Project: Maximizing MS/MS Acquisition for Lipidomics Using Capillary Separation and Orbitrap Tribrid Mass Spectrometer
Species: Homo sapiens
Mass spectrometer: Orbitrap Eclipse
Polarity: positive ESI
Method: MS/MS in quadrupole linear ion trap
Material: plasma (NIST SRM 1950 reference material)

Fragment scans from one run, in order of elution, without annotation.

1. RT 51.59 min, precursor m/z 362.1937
Product m/z = 56.9021,88.0600,102.0700,111.0640,124.0171,129.0520,208.1461,227.1521,231.9570,255.1671,285.2180,303.9071,305.0890,311.7610,319.9990,334.3250,344.2710,345.4250
Relative = 0.186,1.000,0.259,0.153,0.190,0.516,0.167,0.179,0.465,0.231,0.238,0.178,0.300,0.153,0.359,0.557,0.181,0.214

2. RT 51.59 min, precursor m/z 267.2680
Product m/z = 56.9110,69.0541,80.9640,84.9650,97.0950,99.0390,100.9470,109.1500,111.1410,119.0031,121.1261,123.0580,133.0730,137.0200,149.1340,153.0410,164.9901,249.1531
Relative = 1.000,0.204,0.209,0.113,0.280,0.334,0.130,0.200,0.200,0.126,0.144,0.362,0.142,0.112,0.265,0.117,0.207,0.161

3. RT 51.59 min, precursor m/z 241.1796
Product m/z = 54.8910,57.0120,68.9851,70.9940,83.0780,85.0411,92.8941,94.9900,97.0560,105.0400,110.9450,125.1260,153.0050,157.0780,181.0280,198.9680,213.0630,223.0540
Relative = 0.517,1.000,0.682,0.236,0.685,0.306,0.258,0.388,0.531,0.418,0.346,0.256,0.229,0.236,0.228,0.241,0.304,0.767

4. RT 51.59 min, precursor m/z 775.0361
Product m/z = 314.3271,315.3930,355.7450,383.7480,424.8340,425.8151,440.7870,466.8000,494.9850,509.9901,513.6570,513.9610,525.9561,541.9180,551.8300,577.8511,604.8620,714.9570
Relative = 0.505,0.978,0.211,0.408,0.188,1.000,0.268,0.223,0.226,0.960,0.493,0.367,0.242,0.763,0.248,0.834,0.653,0.326

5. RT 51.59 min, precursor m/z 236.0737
Product m/z = 56.9741,58.0170,58.9261,73.9740,77.0850,95.1000,102.0850,104.0490,107.0931,109.0840,133.0921,140.9720,159.0411,173.0850,179.1670,179.8520,180.1660,219.0680
Relative = 0.694,0.347,0.153,0.113,0.138,0.443,0.352,0.182,0.145,0.082,0.079,0.662,0.094,0.095,0.374,0.208,0.827,1.000

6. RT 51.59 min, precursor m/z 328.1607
Product m/z = 57.0491,73.0880,91.0470,95.0981,99.0520,102.0430,139.1050,149.0571,154.0860,163.9650,221.0570,223.0651,224.9580,227.0400,238.2131,239.0780,250.9411,252.0670
Relative = 0.081,0.071,0.100,0.034,0.164,0.056,0.038,0.042,0.063,0.026,0.828,0.034,0.409,0.119,0.040,1.000,0.038,0.023

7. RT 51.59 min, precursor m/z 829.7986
Product m/z = 81.0420,85.0360,108.9600,111.9690,149.0210,184.0670,185.0370,225.1110,272.1871,299.2811,475.4140,523.5370,524.0511,570.1290,570.6280,595.4820,646.8580,811.6121
Relative = 0.028,0.043,0.071,0.038,0.028,0.329,0.062,0.109,0.068,0.040,0.031,0.415,0.064,0.036,1.000,0.036,0.026,0.033

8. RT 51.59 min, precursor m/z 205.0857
Product m/z = 54.9040,56.9410,83.9470,99.0371,101.0050,115.1160,119.0170,133.1050,136.1340,149.0601,149.8290,150.1360,152.1171,159.9760,163.8670,164.9700,178.0320,188.0611
Relative = 0.144,0.284,0.191,0.502,0.172,0.176,0.606,0.366,0.155,0.722,0.642,0.641,0.197,0.353,0.254,0.229,1.000,0.478

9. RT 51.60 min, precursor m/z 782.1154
Product m/z = 86.0760,88.0551,124.8380,184.0970,185.2030,186.1320,401.7490,444.3480,454.0391,471.1490,512.3080,527.7730,528.2170,552.8990,553.9240,554.9691,586.8480,695.4700
Relative = 0.080,0.304,0.021,1.000,0.048,0.027,0.021,0.018,0.027,0.032,0.015,0.030,0.025,0.019,0.033,0.132,0.116,0.017

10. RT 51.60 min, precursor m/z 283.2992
Product m/z = 54.9120,57.0230,86.0340,88.0900,142.0480
Relative = 0.110,0.010,0.010,0.388,1.000

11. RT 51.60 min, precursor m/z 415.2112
Product m/z = 57.0090,70.9350,80.9320,85.0811,88.0321,91.0470,98.9801,102.1160,111.0830,119.1540,120.1160,123.0540,129.1040,147.0311,344.8150,345.9190,381.2330,398.1130
Relative = 0.047,0.051,0.043,0.114,0.053,0.150,0.072,0.144,0.069,1.000,0.773,0.051,0.181,0.154,0.069,0.197,0.069,0.042

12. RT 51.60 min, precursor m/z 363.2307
Product m/z = 56.9600,59.9550,71.0560,88.1090,88.9210,109.0180,121.0830,123.0660,148.9590,177.0430,194.9690,199.1900,228.9400,250.8870,251.2160,306.9561,335.2560,344.9961
Relative = 0.330,0.056,0.020,0.028,0.027,0.017,0.022,0.028,1.000,0.019,0.020,0.023,0.021,0.052,0.077,0.057,0.021,0.020

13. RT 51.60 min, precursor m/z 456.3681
Product m/z = 59.0530,71.0570,74.0981,85.0440,88.1070,103.0740,111.0671,174.9920,232.1611,306.2740,318.9960,326.3330,334.6991,356.8111,358.9280,365.0750,373.0010,386.6800
Relative = 0.155,0.163,0.746,0.193,1.000,0.161,0.146,0.158,0.163,0.312,0.156,0.150,0.180,0.802,0.348,0.147,0.170,0.167

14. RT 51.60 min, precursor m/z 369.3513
Product m/z = 57.0350,71.0521,73.0421,91.0490,101.0490,111.1151,129.1051,146.9731,149.0250,151.0060,167.0760,169.0161,268.9800,285.0220,299.0380,301.0050,355.0800,357.7600
Relative = 0.163,0.217,0.302,0.289,0.441,0.829,1.000,0.447,0.122,0.059,0.073,0.057,0.077,0.460,0.061,0.135,0.211,0.318

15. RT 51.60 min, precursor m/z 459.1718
Product m/z = 72.9300,91.0030,149.0450,150.0171,159.0401,166.9760,168.0330,221.1081,222.0830,225.0590,225.9900,238.9570,240.0320,281.9771,295.1461,299.0330,299.8520,300.2150
Relative = 0.184,0.264,0.499,0.282,0.327,0.765,0.268,0.319,0.715,1.000,0.723,0.645,0.584,0.216,0.251,0.318,0.265,0.226

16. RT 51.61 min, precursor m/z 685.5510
Product m/z = 90.9651,97.0791,111.0911,184.1530,225.0331,284.9471,299.0961,340.8430,341.1720,355.0751,355.9630,358.9271,429.0490,430.1530,450.1340,554.1551,570.5360,593.2660
Relative = 0.045,0.067,0.041,0.070,0.067,0.065,0.051,0.043,0.042,0.069,0.092,0.318,0.104,0.124,0.043,0.037,1.000,0.038

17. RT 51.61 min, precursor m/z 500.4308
Product m/z = 55.9721,56.9050,74.0281,88.0370,100.0340,117.1601,128.1380,174.8560,184.1130,202.2060,203.0890,205.0401,358.8210,384.7850,399.2530,412.9011,414.2750,483.3360
Relative = 0.027,0.032,1.000,0.061,0.015,0.068,0.015,0.017,0.030,0.021,0.101,0.015,0.017,0.022,0.018,0.016,0.016,0.016

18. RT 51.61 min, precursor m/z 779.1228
Product m/z = 102.1160,328.8010,444.7861,468.9241,486.9440,507.7740,513.9990,517.7110,545.0120,549.9660,566.0931,581.8160,582.1890,589.4891,594.7120,608.9951,656.1160,690.4710
Relative = 1.000,0.233,0.339,0.238,0.277,0.200,0.310,0.280,0.175,0.302,0.186,0.531,0.212,0.179,0.230,0.519,0.244,0.173

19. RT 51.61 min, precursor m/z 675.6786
Product m/z = 135.0330,184.0440,355.7330,369.3590,370.6660,383.7750,397.8200,398.7740,399.8200,424.9790,425.8581,440.7250,468.0290,482.8630,509.9661,524.8231,551.9221,583.8400
Relative = 0.105,0.304,0.254,1.000,0.094,0.588,0.112,0.210,0.190,0.094,0.665,0.174,0.472,0.240,0.694,0.550,0.955,0.092

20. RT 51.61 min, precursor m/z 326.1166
Product m/z = 56.9031,58.9530,71.0940,80.9341,85.0330,87.9250,94.9850,120.9900,175.1250,183.0271,239.8371,241.9491,253.1410,260.0440,265.9660,280.9370,284.1250,307.9480
Relative = 0.140,0.375,0.055,0.044,0.035,0.068,0.034,0.095,0.036,0.074,0.047,1.000,0.038,0.035,0.050,0.035,0.087,0.035

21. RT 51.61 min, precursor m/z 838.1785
Product m/z = 102.0890,184.0390,356.6610,357.0291,400.8411,426.7670,468.8071,484.2220,497.6991,510.8340,525.7750,552.9480,558.0740,573.2830,585.0671,602.9990,689.0480,748.0580
Relative = 1.000,0.394,0.065,0.107,0.084,0.084,0.145,0.085,0.087,0.208,0.136,0.473,0.194,0.076,0.174,0.065,0.086,0.113

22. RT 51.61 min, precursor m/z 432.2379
Product m/z = 68.9210,73.0070,83.1060,89.0170,98.9531,102.0810,106.9800,119.0061,129.0360,132.9531,135.0660,294.9881,344.1040,361.9771,372.1611,376.3600,414.3091,415.1781
Relative = 0.048,0.036,0.088,0.043,0.052,0.104,0.066,1.000,0.060,0.058,0.425,0.037,0.041,0.083,0.040,0.036,0.053,0.038

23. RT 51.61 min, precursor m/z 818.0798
Product m/z = 184.1650,355.3350,390.3330,400.7491,442.7210,454.0830,468.6890,469.1610,479.8580,483.7861,495.7930,510.9261,526.8820,534.8100,537.9001,538.4111,552.9220,757.8140
Relative = 1.000,0.174,0.133,0.191,0.132,0.177,0.212,0.241,0.189,0.135,0.149,0.192,0.254,0.138,0.130,0.160,0.356,0.178

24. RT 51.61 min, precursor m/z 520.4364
Product m/z = 88.8810,102.1220,104.0271,142.0851,150.0880,184.0590,225.0640,226.9880,239.8991,264.3050,298.9991,299.3360,299.7990,300.2170,383.3371,488.7740,502.2970,502.6050
Relative = 0.015,1.000,0.191,0.038,0.021,0.287,0.034,0.017,0.021,0.075,0.084,0.018,0.026,0.032,0.043,0.021,0.061,0.023

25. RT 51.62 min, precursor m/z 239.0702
Product m/z = 54.9140,56.9530,68.9871,72.9820,85.0111,89.0200,91.0670,95.0671,102.0751,105.1010,109.0270,119.0010,123.0820,137.0590,148.9970,150.9980,211.0780,221.0370
Relative = 0.089,0.333,0.085,0.452,0.076,0.366,0.623,0.145,0.924,0.351,0.082,0.085,0.169,0.081,0.076,0.078,0.079,1.000

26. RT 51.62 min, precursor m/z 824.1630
Product m/z = 87.9940,102.1160,184.2060,284.8380,384.7861,467.4380,469.0491,483.9921,510.7591,519.6351,525.6431,552.5670,552.9330,553.7010,585.0480,653.3160,655.6640,750.2791
Relative = 0.380,0.792,0.134,0.109,0.123,0.110,0.180,0.150,0.180,0.102,0.183,0.165,1.000,0.235,0.199,0.150,0.233,0.121

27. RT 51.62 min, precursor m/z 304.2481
Product m/z = 56.9300,69.0461,73.0650,81.0980,83.0900,88.0280,102.0900,111.0940,113.0530,117.1130,147.9460,199.1951,214.7601,215.2020,218.1430,227.0130,241.2201,287.0880
Relative = 0.026,0.456,0.022,0.027,0.024,0.081,0.031,1.000,0.169,0.023,0.022,0.065,0.021,0.041,0.022,0.025,0.034,0.045

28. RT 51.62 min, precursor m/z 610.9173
Product m/z = 148.9450,221.0660,238.9550,240.0521,285.0070,286.0301,299.0940,300.1000,354.9550,355.2870,356.0820,378.4420,419.9590,426.9070,468.8711,510.7191,511.0350,551.1560
Relative = 0.161,0.085,0.183,0.160,0.186,0.074,0.114,0.162,0.506,0.269,1.000,0.100,0.136,0.133,0.085,0.212,0.076,0.079

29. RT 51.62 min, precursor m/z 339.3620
Product m/z = 56.9960,69.0100,71.0650,71.9670,81.0220,85.1060,95.0700,97.1100,98.1130,109.1500,111.1070,112.0611,121.0380,125.1061,135.0780,136.0900,322.3440,339.3641
Relative = 0.592,0.540,0.364,0.206,0.269,0.265,0.309,0.537,0.222,0.192,0.271,0.214,0.188,0.201,0.273,0.182,0.372,1.000

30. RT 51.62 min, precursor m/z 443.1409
Product m/z = 56.9430,71.0650,74.0800,102.1260,139.1150,149.0220,157.0961,167.0800,185.1001,203.1380,203.8130,221.0730,222.0810,239.0710,239.9640,299.9431,315.1980,357.9131
Relative = 0.063,0.112,0.011,0.012,0.116,0.026,0.015,0.025,0.241,1.000,0.024,0.014,0.029,0.028,0.025,0.010,0.019,0.011

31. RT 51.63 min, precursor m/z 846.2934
Product m/z = 167.0410,183.9520,221.0361,225.1960,239.0380,298.8860,299.2130,313.0620,319.0450,427.8700,547.7890,567.4490,573.3500,636.4000,769.1420,828.0800,828.4900,846.2841
Relative = 0.326,0.352,0.599,0.858,1.000,0.369,0.431,0.392,0.169,0.222,0.217,0.335,0.459,0.202,0.180,0.280,0.178,0.249

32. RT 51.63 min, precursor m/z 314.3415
Product m/z = 54.9390,56.9790,70.9591,78.9940,81.0910,88.0930,90.9830,91.9920,95.0420,96.9861,99.0500,111.1440,148.9990,150.0081,153.0501,225.0520,225.9580,242.1510
Relative = 0.764,0.122,0.031,0.053,0.434,0.026,1.000,0.596,0.022,0.033,0.104,0.029,0.507,0.341,0.026,0.853,0.051,0.021

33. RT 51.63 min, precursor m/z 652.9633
Product m/z = 358.8600,386.7290,401.8031,428.7640,443.2521,443.8120,470.8150,485.0430,485.7880,486.1721,487.0401,512.7640,513.1060,516.8190,527.8220,555.0130,586.8710,634.5781
Relative = 0.144,0.338,0.122,0.450,0.104,0.152,0.385,0.241,0.093,0.105,0.102,0.591,0.211,0.083,0.164,1.000,0.260,0.108

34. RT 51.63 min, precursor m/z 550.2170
Product m/z = 149.0011,220.9990,223.0980,225.0190,226.9400,239.1180,240.1040,241.0680,242.2011,301.0771,356.7961,372.1001,384.0220,384.7790,425.8200,426.8880,468.8711,511.0490
Relative = 0.036,0.046,0.055,0.042,0.039,0.068,0.075,0.064,0.040,0.040,0.328,0.057,0.048,1.000,0.036,0.637,0.389,0.154

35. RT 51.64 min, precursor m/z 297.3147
Product m/z = 54.9341,57.0191,69.0030,70.9910,75.0950,80.9811,85.0881,91.0100,93.0550,97.0541,133.1170,223.0831,225.1660,226.0790,227.0271,228.9900,279.0530,282.9000
Relative = 0.329,0.241,0.120,0.073,0.076,0.164,0.079,0.185,0.135,0.098,0.072,0.059,0.347,0.179,1.000,0.188,0.061,0.164

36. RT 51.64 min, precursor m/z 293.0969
Product m/z = 56.9730,58.9410,70.9500,80.9870,83.0250,100.9960,107.0470,109.0720,121.1011,123.0720,148.9581,163.0621,181.2190,190.9690,197.0330,229.1240,237.0231,275.1400
Relative = 0.134,0.138,0.071,0.059,0.057,1.000,0.041,0.084,0.040,0.908,0.210,0.054,0.045,0.044,0.112,0.049,0.042,0.049

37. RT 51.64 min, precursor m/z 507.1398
Product m/z = 89.0740,123.0821,124.0160,132.9401,254.2080,261.0810,353.8770,355.1560,381.0240,381.8260,395.8560,412.0881,423.7841,465.5470,479.9120,480.3690,483.0830,490.3200
Relative = 0.071,1.000,0.265,0.067,0.076,0.101,0.240,0.078,0.077,0.543,0.267,0.185,0.309,0.086,0.200,0.074,0.092,0.071

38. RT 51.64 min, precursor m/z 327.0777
Product m/z = 56.9660,68.9860,71.0221,73.1040,91.0310,98.9601,108.9371,111.0360,181.0640,214.9781,221.1070,225.0090,227.0620,234.0171,239.0661,251.8950,256.2340,299.9150
Relative = 0.067,0.021,0.030,0.095,0.075,0.221,0.022,0.034,0.018,0.029,0.835,0.286,0.027,0.059,1.000,0.019,0.021,0.019

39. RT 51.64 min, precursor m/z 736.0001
Product m/z = 74.0821,88.0160,355.9430,383.7700,439.7360,440.7931,441.7990,468.0500,482.8240,509.9601,511.7371,524.8541,525.1710,552.0050,583.0430,583.7680,657.7410,694.1740
Relative = 0.433,0.823,0.163,0.200,0.170,0.160,0.395,0.491,0.214,0.604,0.190,0.404,0.226,1.000,0.194,0.522,0.238,0.165

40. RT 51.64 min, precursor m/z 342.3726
Product m/z = 56.9540,57.9240,70.9870,73.0660,74.0150,82.9861,86.0831,90.9640,91.9510,99.0230,103.1301,135.1240,154.8730,177.0580,258.0340,298.7200,325.1260,325.7491
Relative = 1.000,0.148,0.299,0.277,0.108,0.205,0.104,0.098,0.101,0.787,0.140,0.094,0.082,0.113,0.081,0.081,0.136,0.097

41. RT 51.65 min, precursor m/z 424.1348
Product m/z = 70.9540,85.0420,99.0100,100.9180,102.0100,133.0760,141.9961,201.9460,239.0641,255.0171,283.2680,353.3200,353.6650,353.9650,355.7191,381.7270,396.0000,407.2191
Relative = 0.044,0.056,1.000,0.047,0.151,0.088,0.079,0.043,0.083,0.050,0.048,0.355,0.290,0.202,0.078,0.068,0.043,0.117

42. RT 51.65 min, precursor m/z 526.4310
Product m/z = 89.1060,100.0841,133.0300,176.9170,184.0181,185.0850,202.0170,283.0981,284.1600,285.2251,327.1430,334.6610,335.3551,375.7631,391.3850,406.3950,453.2520,509.3880
Relative = 1.000,0.841,0.996,0.117,0.612,0.225,0.387,0.118,0.107,0.227,0.729,0.153,0.157,0.190,0.269,0.198,0.114,0.169

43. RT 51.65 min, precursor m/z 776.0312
Product m/z = 356.8660,384.9211,399.9420,426.9321,441.7280,442.0750,468.8310,483.9861,485.0981,510.7760,511.1121,514.8270,542.9420,564.8090,578.9940,591.9880,606.1240,716.0450
Relative = 0.269,0.254,0.177,0.353,0.200,0.242,0.894,0.490,0.199,0.896,0.639,0.471,1.000,0.196,0.677,0.322,0.336,0.792

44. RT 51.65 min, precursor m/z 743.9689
Product m/z = 356.7791,412.8100,426.8470,427.7860,454.7680,469.2621,469.7600,470.4640,483.9901,495.9250,496.7251,497.0521,510.8800,511.8430,525.9680,538.9811,578.8480,620.9291
Relative = 0.075,0.310,0.112,0.168,0.311,0.071,0.231,0.075,0.172,0.104,0.503,0.091,0.106,0.667,0.095,1.000,0.129,0.869

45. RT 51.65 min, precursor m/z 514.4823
Product m/z = 102.1220,120.9410,284.8721,355.8780,357.6591,371.3630,371.6750,384.4390,384.9140,385.4311,386.0081,399.7530,403.3510,413.0891,421.0200,428.0830,431.6860,497.3290
Relative = 0.930,0.626,0.361,0.271,1.000,0.423,0.758,0.266,0.272,0.619,0.388,0.648,0.521,0.276,0.681,0.264,0.267,0.213

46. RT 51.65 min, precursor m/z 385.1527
Product m/z = 73.0420,91.1200,148.9810,167.0840,169.0711,220.9980,222.0721,223.0260,225.0350,226.0701,227.0920,238.8341,239.1400,239.8750,241.0190,298.9380,301.0700,359.0740
Relative = 0.279,0.241,0.265,0.218,0.169,0.278,0.189,0.408,0.635,0.410,1.000,0.249,0.188,0.144,0.509,0.247,0.395,0.223

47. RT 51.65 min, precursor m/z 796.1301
Product m/z = 68.9460,96.9950,103.1290,184.0860,356.9370,386.7350,511.9301,512.8970,527.8190,554.6660,555.0050,559.8590,560.3950,585.1570,586.9930,646.7651,660.7550,737.1210
Relative = 0.196,0.485,1.000,0.583,0.161,0.197,0.309,0.416,0.302,0.695,0.962,0.185,0.162,0.223,0.637,0.199,0.259,0.202

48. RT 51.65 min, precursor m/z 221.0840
Product m/z = 54.9711,56.9780,73.0441,74.9660,89.1190,91.0340,93.0760,94.9400,107.0430,109.1250,121.0681,135.0820,145.0591,149.0060,163.0890,177.1490,205.0271,209.0430
Relative = 0.032,0.053,0.281,0.095,0.039,0.271,0.139,0.033,0.028,0.040,0.040,0.042,0.033,1.000,0.035,0.038,0.041,0.080

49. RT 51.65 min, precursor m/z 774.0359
Product m/z = 149.0891,183.9511,221.1410,222.2520,225.0840,225.9510,238.8780,239.1890,239.9991,280.8161,295.1131,296.1600,299.1650,299.8800,369.0580,539.7590,575.9161,713.0891
Relative = 0.658,0.365,0.466,0.610,1.000,0.436,0.890,0.815,0.625,0.458,0.469,0.507,0.477,0.458,0.790,0.499,0.355,0.646

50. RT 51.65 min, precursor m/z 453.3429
Product m/z = 71.0580,88.0920,123.1380,175.1060,209.0920,210.0440,226.0311,228.2151,264.9910,335.2020,336.2301,382.7670,383.3790,393.1930,407.1521,417.4370,435.1970,453.3411
Relative = 0.028,0.023,0.050,0.023,0.060,0.096,0.036,0.018,0.019,0.021,0.051,0.020,0.017,0.019,0.060,0.032,0.141,1.000

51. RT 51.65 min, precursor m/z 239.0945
Product m/z = 45.0120,56.9200,72.9771,83.0961,89.1140,91.0021,92.0011,97.1120,103.1351,106.0740,114.0071,133.9190,148.8880,158.0061,195.1250,198.1290,212.0090,222.2060
Relative = 0.182,0.153,0.283,0.164,0.096,0.154,0.184,0.194,0.130,0.102,0.090,0.101,0.101,0.312,0.174,0.124,0.250,1.000

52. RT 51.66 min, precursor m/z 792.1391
Product m/z = 95.0670,248.9270,316.3160,355.7260,392.0650,396.3101,417.3750,442.9471,469.8500,522.8461,538.1890,548.9960,549.9910,572.1900,582.0280,745.0730,775.3420,776.3930
Relative = 0.377,0.518,0.737,0.379,0.474,0.520,0.452,0.489,0.461,1.000,0.703,0.327,0.534,0.313,0.602,0.426,0.432,0.673

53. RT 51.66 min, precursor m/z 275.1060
Product m/z = 54.9770,57.0090,69.0241,95.0570,104.9980,107.0200,108.9800,111.1470,135.1120,148.9510,158.8810,177.2020,187.2391,196.9810,205.0931,218.8150,257.2710,275.1081
Relative = 0.067,0.127,0.118,0.096,0.565,0.107,0.061,0.054,0.149,0.122,0.072,0.105,0.056,0.330,0.078,0.081,0.104,1.000

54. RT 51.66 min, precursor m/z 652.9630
Product m/z = 197.1300,198.0430,388.0341,429.9881,431.8500,471.8191,485.9330,486.4951,504.0370,514.0310,528.7540,529.0620,530.7320,531.9011,554.2471,556.0220,556.6011,588.1170
Relative = 0.224,0.285,0.493,0.257,0.210,0.560,0.233,0.370,0.238,0.486,0.430,0.269,0.199,0.414,0.202,1.000,0.261,0.592

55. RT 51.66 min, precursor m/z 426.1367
Product m/z = 58.9450,87.0190,101.0040,102.1181,228.9700,270.8130,271.1140,272.1120,349.3181,354.9560,355.7560,356.4370,357.2320,369.2161,369.8600,383.9531,397.3981,409.3451
Relative = 0.041,0.028,0.217,0.040,0.304,0.056,0.060,0.026,0.088,0.068,1.000,0.027,0.029,0.025,0.066,0.105,0.021,0.027

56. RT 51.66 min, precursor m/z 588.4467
Product m/z = 59.9990,73.9330,82.9420,102.1000,148.0350,202.1440,265.1020,299.1410,315.1990,346.3640,356.8941,398.8121,422.9070,485.3571,528.5960,551.6390,553.6210,570.2600
Relative = 0.219,0.464,0.340,1.000,0.217,0.251,0.279,0.332,0.234,0.463,0.274,0.348,0.217,0.266,0.295,0.325,0.281,0.344

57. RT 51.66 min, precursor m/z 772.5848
Product m/z = 72.9931,86.0480,149.1670,166.9700,184.1050,184.9580,221.0680,225.0350,226.8140,238.9971,281.2610,295.1160,299.0660,322.6960,368.8880,369.2200,423.8410,539.7560
Relative = 0.028,0.028,0.034,0.062,1.000,0.028,0.127,0.175,0.042,0.198,0.035,0.050,0.181,0.027,0.029,0.043,0.045,0.031

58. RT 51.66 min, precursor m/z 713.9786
Product m/z = 354.8510,382.7161,383.1980,394.8470,424.8340,439.3520,466.8860,481.8551,508.8630,509.2840,512.8611,519.8781,540.7870,561.8680,562.9940,576.8920,589.7820,604.0310
Relative = 0.227,0.623,0.120,0.111,1.000,0.102,0.473,0.278,0.533,0.157,0.157,0.113,0.187,0.193,0.143,0.287,0.100,0.515

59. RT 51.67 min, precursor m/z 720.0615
Product m/z = 88.0701,399.8941,401.8011,402.8740,412.6830,427.7540,430.7020,444.6620,472.8331,486.7160,500.9050,515.1860,525.7210,526.9481,538.9130,539.7410,554.7711,567.6570
Relative = 1.000,0.125,0.126,0.130,0.140,0.139,0.297,0.292,0.232,0.245,0.243,0.129,0.225,0.155,0.176,0.138,0.152,0.194

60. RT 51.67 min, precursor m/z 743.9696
Product m/z = 184.0780,357.7951,413.8240,427.7591,428.7480,455.8181,469.4550,470.8361,496.9141,497.8510,511.7350,512.6860,513.0770,539.6050,539.9611,578.8160,621.1610,621.8340
Relative = 0.345,0.167,0.396,0.172,0.276,0.284,0.122,0.340,0.167,0.744,0.235,0.487,0.361,0.120,1.000,0.141,0.126,0.697

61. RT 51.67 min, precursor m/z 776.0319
Product m/z = 426.6761,428.4301,428.8030,444.0750,469.7621,470.9290,486.0080,513.0460,516.8530,517.7620,527.9460,528.8830,539.0540,543.8900,544.9030,580.9330,608.0620,718.0110
Relative = 0.262,0.158,0.318,0.250,0.166,0.455,0.238,1.000,0.467,0.207,0.291,0.382,0.252,0.147,0.906,0.560,0.476,0.386

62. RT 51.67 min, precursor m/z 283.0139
Product m/z = 54.9380,88.1001,142.0670,211.0070
Relative = 0.104,0.354,1.000,0.012

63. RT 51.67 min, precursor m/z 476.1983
Product m/z = 88.0861,142.0271,148.9811,150.0190,150.9401,222.0361,223.0650,225.0080,227.0020,227.9980,240.0211,242.0950,284.7621,298.0110,299.9781,301.1680,302.0270,372.0901
Relative = 0.722,0.703,0.508,0.306,0.427,0.398,0.495,0.494,0.445,0.341,0.495,0.427,0.330,0.502,0.445,0.548,0.514,1.000

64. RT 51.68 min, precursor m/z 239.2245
Product m/z = 44.9120,56.9700,59.0210,60.0000,72.9940,83.0230,88.9910,91.0310,97.0810,105.0250,109.0790,123.1611,133.0381,149.0140,151.0321,197.0691,211.0570,221.0240
Relative = 0.249,0.150,0.054,0.055,0.440,0.054,0.237,0.492,0.058,0.221,0.096,0.063,0.148,0.065,0.084,0.066,0.079,1.000

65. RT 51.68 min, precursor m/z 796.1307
Product m/z = 102.1370,103.0260,370.6990,428.9891,458.9980,472.0800,513.0000,514.0210,533.8700,587.8970,588.5370,663.3630,696.6790,749.6221,753.1160,757.2680,780.7380,781.3590
Relative = 1.000,0.176,0.052,0.055,0.047,0.057,0.062,0.079,0.051,0.164,0.053,0.043,0.101,0.063,0.061,0.041,0.048,0.054

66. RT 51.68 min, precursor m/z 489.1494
Product m/z = 88.0620,95.0261,102.1370,105.0591,122.9530,233.2020,240.8270,242.9730,328.0700,377.1721,382.1490,400.9760,405.0820,411.1930,413.7641,418.9540,419.4231,429.2850
Relative = 0.111,0.112,0.128,1.000,0.522,0.112,0.130,0.153,0.186,0.110,0.106,0.380,0.108,0.254,0.112,0.489,0.133,0.147

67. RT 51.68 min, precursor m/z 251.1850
Product m/z = 56.9510,58.9190,59.9860,88.0441,99.0090,101.0211,102.0980,148.9470,150.1670,153.9810,192.0781,195.9480,216.0520,219.9561,223.8301,224.1780,234.2520,235.1170
Relative = 0.495,0.879,0.385,0.171,0.282,0.277,1.000,0.128,0.188,0.176,0.152,0.283,0.125,0.127,0.151,0.130,0.606,0.966

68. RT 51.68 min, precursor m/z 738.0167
Product m/z = 74.0941,87.9640,103.0561,184.0090,207.2440,357.7160,384.6700,385.8270,426.9210,441.9030,469.7310,484.8961,511.9030,553.8571,584.9260,586.0520,659.9731,711.8810
Relative = 0.244,0.324,0.252,0.696,0.119,0.129,0.192,0.151,0.254,0.174,0.461,0.201,0.355,1.000,0.177,0.337,0.143,0.145

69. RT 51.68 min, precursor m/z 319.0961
Product m/z = 74.9500,87.9980,94.9701,98.9580,104.9670,112.9170,121.0230,133.1261,148.9001,189.1881,214.8760,225.2250,255.1880,259.0470,272.9920,276.9120,301.1911,308.8181
Relative = 0.075,0.151,0.156,1.000,0.093,0.093,0.700,0.102,0.147,0.116,0.083,0.377,0.078,0.124,0.102,0.113,0.209,0.208

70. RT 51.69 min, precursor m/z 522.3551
Product m/z = 80.8970,86.0250,91.0331,102.0940,104.1210,148.9071,184.0230,258.2971,281.0690,341.0370,352.7610,358.9620,376.6570,419.2160,435.9690,503.9730,504.3481,504.9401
Relative = 0.076,0.086,0.060,0.282,0.694,0.118,1.000,0.069,0.063,0.056,0.052,0.072,0.052,0.051,0.067,0.059,0.257,0.090

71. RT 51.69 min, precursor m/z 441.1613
Product m/z = 85.1111,88.0700,99.0370,102.0990,123.1380,201.9130,265.1360,337.2980,352.1501,354.7040,355.0710,356.7800,370.3570,370.8560,381.1210,385.1781,398.6770,423.0881
Relative = 0.022,0.052,1.000,0.117,0.041,0.022,0.032,0.023,0.283,0.024,0.022,0.281,0.060,0.073,0.024,0.032,0.102,0.024

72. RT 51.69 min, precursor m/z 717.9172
Product m/z = 184.1430,400.7020,427.7610,428.7690,442.6790,471.0171,484.9290,485.8040,495.7960,512.0350,512.7711,513.1170,524.0151,527.8630,565.8120,567.3440,580.8201,608.0000
Relative = 0.385,0.417,0.391,0.818,0.580,0.454,0.604,0.396,0.616,0.429,0.587,0.528,0.902,0.413,1.000,0.409,0.458,0.886

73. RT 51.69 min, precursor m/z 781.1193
Product m/z = 102.1331,146.9450,184.1321,425.9600,466.7460,467.9110,510.0260,514.9870,524.7600,525.2021,552.0231,576.6141,582.9291,583.7540,584.1050,587.9861,598.7900,763.2260
Relative = 0.333,0.218,1.000,0.155,0.182,0.339,0.657,0.136,0.331,0.401,0.797,0.210,0.248,0.234,0.683,0.241,0.482,0.159

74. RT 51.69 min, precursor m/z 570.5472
Product m/z = 67.0331,68.9450,81.0941,83.0490,85.0120,89.0570,97.1270,109.0700,111.1070,121.0630,133.0700,135.0590,149.1640,225.2080,254.2200,272.2840,371.1651,570.5491
Relative = 0.075,0.042,0.103,0.052,0.048,0.026,0.051,0.038,0.025,0.046,0.022,0.073,0.036,0.091,0.025,0.082,0.026,1.000
